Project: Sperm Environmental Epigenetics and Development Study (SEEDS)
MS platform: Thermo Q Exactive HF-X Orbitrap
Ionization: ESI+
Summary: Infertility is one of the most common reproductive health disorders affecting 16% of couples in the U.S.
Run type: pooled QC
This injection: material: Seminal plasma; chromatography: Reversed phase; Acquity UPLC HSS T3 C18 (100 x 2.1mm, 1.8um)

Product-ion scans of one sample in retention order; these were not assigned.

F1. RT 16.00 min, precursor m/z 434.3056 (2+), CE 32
* m/z 86.0964 intensidad 10
* m/z 95.0859 intensidad 3
* m/z 104.1072 intensidad 6
* m/z 184.0737 intensidad 47
* m/z 237.9942 intensidad 4
* m/z 255.0052 intensidad 10
* m/z 256.0031 intensidad 38
* m/z 264.2683 intensidad 32
* m/z 265.2731 intensidad 4
* m/z 293.1797 intensidad 3
* m/z 424.8027 intensidad 22
* m/z 425.3006 intensidad 100
* m/z 425.8018 intensidad 41

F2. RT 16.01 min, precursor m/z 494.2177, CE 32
* m/z 182.9358 intensidad 11
* m/z 184.0736 intensidad 30
* m/z 213.9409 intensidad 49
* m/z 228.9408 intensidad 100
* m/z 238.9629 intensidad 24
* m/z 250.9612 intensidad 33
* m/z 255.2315 intensidad 41
* m/z 264.9754 intensidad 18
* m/z 353.3037 intensidad 46
* m/z 434.1676 intensidad 16

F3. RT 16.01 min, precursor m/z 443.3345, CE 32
* m/z 80.9489 intensidad 1
* m/z 110.8403 intensidad 1
* m/z 184.0736 intensidad 1
* m/z 302.7917 intensidad 1
* m/z 426.8141 intensidad 1
* m/z 427.3245 intensidad 1
* m/z 443.3329 intensidad 100

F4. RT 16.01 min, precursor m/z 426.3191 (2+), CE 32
* m/z 86.0966 intensidad 8
* m/z 95.0855 intensidad 2
* m/z 104.1072 intensidad 3
* m/z 120.5194 intensidad 2
* m/z 129.5252 intensidad 6
* m/z 136.9310 intensidad 2
* m/z 162.9467 intensidad 11
* m/z 180.9571 intensidad 13
* m/z 184.0730 intensidad 15
* m/z 198.9679 intensidad 8
* m/z 234.6344 intensidad 3
* m/z 240.0308 intensidad 7
* m/z 243.6385 intensidad 4
* m/z 256.0006 intensidad 3
* m/z 258.0457 intensidad 3
* m/z 264.2685 intensidad 19
* m/z 265.2737 intensidad 4
* m/z 285.1934 intensidad 2
* m/z 294.1977 intensidad 2
* m/z 302.7806 intensidad 2
* m/z 307.2067 intensidad 3
* m/z 366.1962 intensidad 2
* m/z 396.7806 intensidad 2
* m/z 417.3149 intensidad 30
* m/z 417.8148 intensidad 10
* m/z 426.3214 intensidad 100
* m/z 528.3164 intensidad 2
* m/z 650.5688 intensidad 2

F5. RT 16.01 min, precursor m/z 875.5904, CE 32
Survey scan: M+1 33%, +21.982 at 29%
* m/z 86.0958 intensidad 22
* m/z 184.0743 intensidad 100
* m/z 187.7947 intensidad 18
* m/z 425.1878 intensidad 18

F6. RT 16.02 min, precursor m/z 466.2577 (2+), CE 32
* m/z 65.8507 intensidad 48
* m/z 70.6274 intensidad 53
* m/z 80.9480 intensidad 51
* m/z 89.0604 intensidad 100
* m/z 100.7000 intensidad 53
* m/z 114.1798 intensidad 53
* m/z 133.0876 intensidad 64
* m/z 137.8709 intensidad 53
* m/z 138.9582 intensidad 47
* m/z 160.0568 intensidad 49
* m/z 184.0723 intensidad 57
* m/z 302.8044 intensidad 66
* m/z 600.5035 intensidad 52
* m/z 633.3300 intensidad 46

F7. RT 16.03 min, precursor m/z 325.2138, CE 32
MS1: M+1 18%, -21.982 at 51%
* m/z 67.9350 intensidad 18
* m/z 80.9477 intensidad 25
* m/z 83.9301 intensidad 12
* m/z 84.9378 intensidad 17
* m/z 102.9481 intensidad 10
* m/z 144.9586 intensidad 8
* m/z 145.9664 intensidad 7
* m/z 201.8665 intensidad 17
* m/z 202.8732 intensidad 95
* m/z 203.8776 intensidad 19
* m/z 210.8815 intensidad 8
* m/z 218.8685 intensidad 56
* m/z 219.8727 intensidad 17
* m/z 220.8846 intensidad 100
* m/z 221.8857 intensidad 15
* m/z 230.8697 intensidad 14
* m/z 234.9001 intensidad 17
* m/z 242.9051 intensidad 15
* m/z 260.9329 intensidad 9
* m/z 272.9548 intensidad 9
* m/z 278.9422 intensidad 40
* m/z 290.9628 intensidad 53
* m/z 296.9527 intensidad 87
* m/z 297.9530 intensidad 12
* m/z 308.9721 intensidad 57
* m/z 310.9536 intensidad 9
* m/z 314.9633 intensidad 45
* m/z 322.9851 intensidad 9

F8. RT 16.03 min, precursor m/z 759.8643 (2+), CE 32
* m/z 184.0735 intensidad 22
* m/z 273.7968 intensidad 3
* m/z 291.8055 intensidad 7
* m/z 303.8074 intensidad 4
* m/z 307.8014 intensidad 6
* m/z 380.7365 intensidad 3
* m/z 397.9053 intensidad 6
* m/z 405.8734 intensidad 12
* m/z 423.8873 intensidad 5
* m/z 435.9203 intensidad 11
* m/z 437.9173 intensidad 6
* m/z 439.9153 intensidad 27
* m/z 440.9170 intensidad 5
* m/z 453.9285 intensidad 12
* m/z 536.8589 intensidad 4
* m/z 538.8665 intensidad 5
* m/z 556.8884 intensidad 4
* m/z 584.9012 intensidad 8
* m/z 596.8961 intensidad 17
* m/z 597.8986 intensidad 9
* m/z 598.8914 intensidad 100
* m/z 599.8928 intensidad 30
* m/z 600.8965 intensidad 8
* m/z 612.8856 intensidad 5
* m/z 757.8650 intensidad 19
* m/z 759.8727 intensidad 4
* m/z 920.8346 intensidad 9
* m/z 921.8270 intensidad 4

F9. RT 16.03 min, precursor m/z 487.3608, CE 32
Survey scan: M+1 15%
* m/z 80.9486 intensidad 1
* m/z 104.1083 intensidad 1
* m/z 121.8318 intensidad 1
* m/z 154.8806 intensidad 1
* m/z 184.0749 intensidad 2
* m/z 441.9085 intensidad 1
* m/z 487.3630 intensidad 100

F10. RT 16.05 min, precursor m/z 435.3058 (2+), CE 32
* m/z 86.0966 intensidad 4
* m/z 118.9438 intensidad 4
* m/z 136.9542 intensidad 12
* m/z 150.9689 intensidad 5
* m/z 152.9856 intensidad 23
* m/z 160.9908 intensidad 5
* m/z 167.9826 intensidad 4
* m/z 168.9806 intensidad 24
* m/z 175.0070 intensidad 7
* m/z 176.9849 intensidad 5
* m/z 183.0482 intensidad 4
* m/z 184.0735 intensidad 31
* m/z 191.0010 intensidad 5
* m/z 195.9782 intensidad 16
* m/z 196.9756 intensidad 100
* m/z 197.0612 intensidad 4
* m/z 211.0787 intensidad 9
* m/z 235.0293 intensidad 11
* m/z 249.0434 intensidad 9
* m/z 264.2685 intensidad 8
* m/z 313.2733 intensidad 14
* m/z 315.1639 intensidad 7
* m/z 333.1765 intensidad 8
* m/z 389.2011 intensidad 37
* m/z 425.8008 intensidad 13
* m/z 426.3046 intensidad 4
* m/z 426.8030 intensidad 5
* m/z 435.3087 intensidad 5

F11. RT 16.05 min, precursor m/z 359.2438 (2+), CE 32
* m/z 57.0702 intensidad 56
* m/z 67.0543 intensidad 12
* m/z 71.0856 intensidad 48
* m/z 81.0700 intensidad 22
* m/z 83.0855 intensidad 19
* m/z 85.1012 intensidad 33
* m/z 95.0856 intensidad 44
* m/z 97.1013 intensidad 11
* m/z 109.1015 intensidad 25
* m/z 121.0144 intensidad 11
* m/z 150.9899 intensidad 11
* m/z 166.9855 intensidad 12
* m/z 208.9954 intensidad 35
* m/z 239.0211 intensidad 11
* m/z 239.2368 intensidad 24
* m/z 240.1294 intensidad 79
* m/z 240.6303 intensidad 17
* m/z 241.0216 intensidad 100
* m/z 242.0204 intensidad 16
* m/z 313.2715 intensidad 12
* m/z 359.2491 intensidad 17
* m/z 387.2036 intensidad 13
* m/z 403.2126 intensidad 12
* m/z 404.2175 intensidad 14
* m/z 405.2146 intensidad 50
* m/z 406.2153 intensidad 20
* m/z 461.2408 intensidad 18
* m/z 479.2531 intensidad 14

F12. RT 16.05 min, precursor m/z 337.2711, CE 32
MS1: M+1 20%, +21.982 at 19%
* m/z 63.0419 intensidad 9
* m/z 81.0524 intensidad 20
* m/z 99.0628 intensidad 100
* m/z 202.8729 intensidad 19
* m/z 218.8682 intensidad 27
* m/z 220.8852 intensidad 12
* m/z 258.8642 intensidad 7
* m/z 263.2558 intensidad 17
* m/z 290.9642 intensidad 15
* m/z 308.9709 intensidad 10

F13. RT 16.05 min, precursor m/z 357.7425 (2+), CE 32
* m/z 57.0702 intensidad 46
* m/z 67.0544 intensidad 10
* m/z 71.0856 intensidad 42
* m/z 81.0700 intensidad 21
* m/z 83.0855 intensidad 16
* m/z 85.1012 intensidad 27
* m/z 95.0856 intensidad 38
* m/z 109.1014 intensidad 20
* m/z 123.1169 intensidad 10
* m/z 146.9741 intensidad 16
* m/z 164.9845 intensidad 46
* m/z 221.0117 intensidad 13
* m/z 238.0243 intensidad 22
* m/z 238.6305 intensidad 13
* m/z 239.0215 intensidad 56
* m/z 239.1295 intensidad 20
* m/z 239.2368 intensidad 17
* m/z 309.1505 intensidad 10
* m/z 310.1685 intensidad 11
* m/z 311.1669 intensidad 28
* m/z 313.2737 intensidad 11
* m/z 329.1779 intensidad 29
* m/z 385.2031 intensidad 13
* m/z 402.2185 intensidad 16
* m/z 403.2142 intensidad 100
* m/z 404.2175 intensidad 15
* m/z 459.2411 intensidad 25
* m/z 477.2495 intensidad 9

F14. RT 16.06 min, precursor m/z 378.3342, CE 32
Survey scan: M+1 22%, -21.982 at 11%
* m/z 57.0701 intensidad 1
* m/z 86.0963 intensidad 1
* m/z 174.9896 intensidad 1
* m/z 184.0745 intensidad 1
* m/z 263.0421 intensidad 1
* m/z 264.0414 intensidad 1
* m/z 332.1755 intensidad 1
* m/z 349.9105 intensidad 1
* m/z 350.1791 intensidad 1
* m/z 350.4052 intensidad 1
* m/z 378.3345 intensidad 100

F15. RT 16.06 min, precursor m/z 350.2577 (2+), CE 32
* m/z 57.0702 intensidad 7
* m/z 71.0856 intensidad 7
* m/z 85.1012 intensidad 5
* m/z 95.0859 intensidad 4
* m/z 103.0226 intensidad 4
* m/z 112.0282 intensidad 100
* m/z 112.5300 intensidad 5
* m/z 131.0017 intensidad 16
* m/z 149.0123 intensidad 5
* m/z 223.0489 intensidad 22
* m/z 231.1430 intensidad 68
* m/z 231.6450 intensidad 13
* m/z 295.1939 intensidad 9
* m/z 313.2037 intensidad 10
* m/z 350.2587 intensidad 55
* m/z 387.2414 intensidad 9

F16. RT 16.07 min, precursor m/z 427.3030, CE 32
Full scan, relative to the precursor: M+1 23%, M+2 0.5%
* m/z 188.9439 intensidad 1
* m/z 427.3035 intensidad 100

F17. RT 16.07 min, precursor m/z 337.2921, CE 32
* m/z 63.0420 intensidad 11
* m/z 81.0522 intensidad 20
* m/z 99.0632 intensidad 100
* m/z 158.1302 intensidad 10
* m/z 201.8647 intensidad 15
* m/z 202.8738 intensidad 41
* m/z 218.8680 intensidad 49
* m/z 220.8835 intensidad 22
* m/z 258.8606 intensidad 16
* m/z 263.2547 intensidad 14
* m/z 272.9519 intensidad 22
* m/z 290.9632 intensidad 42
* m/z 322.9097 intensidad 11

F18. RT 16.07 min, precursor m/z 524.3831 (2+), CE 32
* m/z 81.0698 intensidad 15
* m/z 83.0850 intensidad 14
* m/z 85.1011 intensidad 19
* m/z 95.0856 intensidad 22
* m/z 104.1071 intensidad 18
* m/z 109.1014 intensidad 22
* m/z 164.9846 intensidad 12
* m/z 184.0724 intensidad 30
* m/z 208.9970 intensidad 12
* m/z 239.0204 intensidad 15
* m/z 239.1286 intensidad 11
* m/z 239.2411 intensidad 27
* m/z 240.1301 intensidad 76
* m/z 240.6321 intensidad 25
* m/z 241.0208 intensidad 67
* m/z 242.0198 intensidad 10
* m/z 313.2753 intensidad 16
* m/z 358.7484 intensidad 18
* m/z 359.2439 intensidad 100
* m/z 359.7462 intensidad 46
* m/z 403.2127 intensidad 24
* m/z 404.2211 intensidad 13
* m/z 405.2168 intensidad 32
* m/z 406.2126 intensidad 15
* m/z 459.2432 intensidad 12
* m/z 461.2406 intensidad 15
* m/z 478.3262 intensidad 13
* m/z 479.2524 intensidad 24

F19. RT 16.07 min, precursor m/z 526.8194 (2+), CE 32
* m/z 83.0852 intensidad 5
* m/z 86.0963 intensidad 21
* m/z 95.0851 intensidad 7
* m/z 104.1072 intensidad 13
* m/z 125.0006 intensidad 8
* m/z 156.9796 intensidad 6
* m/z 158.9948 intensidad 11
* m/z 163.0159 intensidad 9
* m/z 174.9901 intensidad 11
* m/z 184.0734 intensidad 47
* m/z 233.5593 intensidad 5
* m/z 239.2369 intensidad 10
* m/z 243.0295 intensidad 10
* m/z 245.0332 intensidad 13
* m/z 246.0294 intensidad 5
* m/z 261.0418 intensidad 28
* m/z 262.0446 intensidad 8
* m/z 263.0426 intensidad 31
* m/z 264.0410 intensidad 14
* m/z 281.0522 intensidad 6
* m/z 313.2730 intensidad 24
* m/z 314.2755 intensidad 5
* m/z 361.6790 intensidad 30
* m/z 362.1808 intensidad 7
* m/z 419.2547 intensidad 6
* m/z 478.3292 intensidad 100
* m/z 479.3323 intensidad 31
* m/z 722.3509 intensidad 15

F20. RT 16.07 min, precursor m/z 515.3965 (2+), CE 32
* m/z 112.0281 intensidad 54
* m/z 131.0022 intensidad 7
* m/z 223.0495 intensidad 13
* m/z 231.1431 intensidad 42
* m/z 231.6431 intensidad 7
* m/z 295.1960 intensidad 5
* m/z 313.2041 intensidad 6
* m/z 350.2577 intensidad 100
* m/z 350.7591 intensidad 32
* m/z 387.2460 intensidad 6

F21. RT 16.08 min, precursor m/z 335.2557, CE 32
* m/z 53.9829 intensidad 1
* m/z 91.0542 intensidad 1
* m/z 191.0527 intensidad 1
* m/z 216.1525 intensidad 1
* m/z 303.1418 intensidad 2
* m/z 319.0539 intensidad 1
* m/z 320.9298 intensidad 1
* m/z 335.2559 intensidad 100

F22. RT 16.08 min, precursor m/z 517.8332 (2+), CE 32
* m/z 86.0966 intensidad 16
* m/z 104.1073 intensidad 10
* m/z 125.0008 intensidad 6
* m/z 163.0165 intensidad 7
* m/z 184.0731 intensidad 6
* m/z 209.0489 intensidad 9
* m/z 227.0593 intensidad 41
* m/z 233.5806 intensidad 3
* m/z 245.0701 intensidad 94
* m/z 246.0745 intensidad 5
* m/z 259.0855 intensidad 7
* m/z 263.0807 intensidad 29
* m/z 352.6943 intensidad 45
* m/z 353.1969 intensidad 11
* m/z 419.2552 intensidad 6
* m/z 459.2452 intensidad 8
* m/z 478.3295 intensidad 100
* m/z 479.3340 intensidad 21

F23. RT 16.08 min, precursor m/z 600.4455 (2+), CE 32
* m/z 86.0965 intensidad 10
* m/z 125.0003 intensidad 3
* m/z 184.0735 intensidad 100
* m/z 185.0773 intensidad 4
* m/z 195.0682 intensidad 3
* m/z 256.0012 intensidad 8
* m/z 264.2686 intensidad 27
* m/z 265.2702 intensidad 4
* m/z 292.8061 intensidad 4
* m/z 304.8026 intensidad 4
* m/z 308.8056 intensidad 4
* m/z 406.8772 intensidad 7
* m/z 425.3036 intensidad 11
* m/z 425.8002 intensidad 25
* m/z 426.3012 intensidad 23
* m/z 426.7969 intensidad 13
* m/z 434.3072 intensidad 8
* m/z 434.8077 intensidad 17
* m/z 435.3064 intensidad 67
* m/z 435.8059 intensidad 33
* m/z 436.9235 intensidad 6
* m/z 437.9226 intensidad 3
* m/z 439.9142 intensidad 4
* m/z 440.9207 intensidad 6
* m/z 454.9267 intensidad 8
* m/z 539.8718 intensidad 4
* m/z 668.5161 intensidad 5
* m/z 669.5282 intensidad 4

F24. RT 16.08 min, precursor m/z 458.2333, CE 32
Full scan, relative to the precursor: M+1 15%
* m/z 186.9456 intensidad 24
* m/z 187.9458 intensidad 20
* m/z 187.9790 intensidad 23
* m/z 205.9889 intensidad 63
* m/z 302.1439 intensidad 22
* m/z 302.8337 intensidad 13
* m/z 380.1983 intensidad 24
* m/z 398.2095 intensidad 58
* m/z 400.7319 intensidad 17
* m/z 416.2257 intensidad 100
* m/z 426.2306 intensidad 22
* m/z 434.2268 intensidad 44
* m/z 444.2110 intensidad 24

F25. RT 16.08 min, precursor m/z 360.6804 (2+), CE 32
* m/z 57.0699 intensidad 35
* m/z 71.0852 intensidad 34
* m/z 86.0962 intensidad 33
* m/z 95.0857 intensidad 28
* m/z 96.3147 intensidad 14
* m/z 121.0149 intensidad 16
* m/z 184.0751 intensidad 38
* m/z 210.9933 intensidad 26
* m/z 243.0235 intensidad 62
* m/z 260.0474 intensidad 24
* m/z 261.0438 intensidad 83
* m/z 302.7699 intensidad 20
* m/z 407.2107 intensidad 23
* m/z 478.3314 intensidad 100
* m/z 479.3283 intensidad 23

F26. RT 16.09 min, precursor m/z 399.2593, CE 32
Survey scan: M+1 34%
* m/z 133.0349 intensidad 10
* m/z 161.0297 intensidad 100
* m/z 385.2282 intensidad 3

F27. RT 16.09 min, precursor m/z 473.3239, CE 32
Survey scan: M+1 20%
* m/z 52.5880 intensidad 3
* m/z 52.5944 intensidad 1
* m/z 473.3249 intensidad 100

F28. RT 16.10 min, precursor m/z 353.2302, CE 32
* m/z 167.7055 intensidad 80
* m/z 203.5693 intensidad 84
* m/z 292.0473 intensidad 100
* m/z 321.2211 intensidad 85

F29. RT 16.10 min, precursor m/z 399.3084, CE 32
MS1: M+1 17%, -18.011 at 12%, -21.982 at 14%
* m/z 161.0293 intensidad 1
* m/z 399.3090 intensidad 100

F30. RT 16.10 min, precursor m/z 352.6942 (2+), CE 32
* m/z 74.9658 intensidad 87
* m/z 99.3358 intensidad 83
* m/z 102.6034 intensidad 100
* m/z 107.7429 intensidad 87
* m/z 107.7597 intensidad 86
* m/z 317.7797 intensidad 97
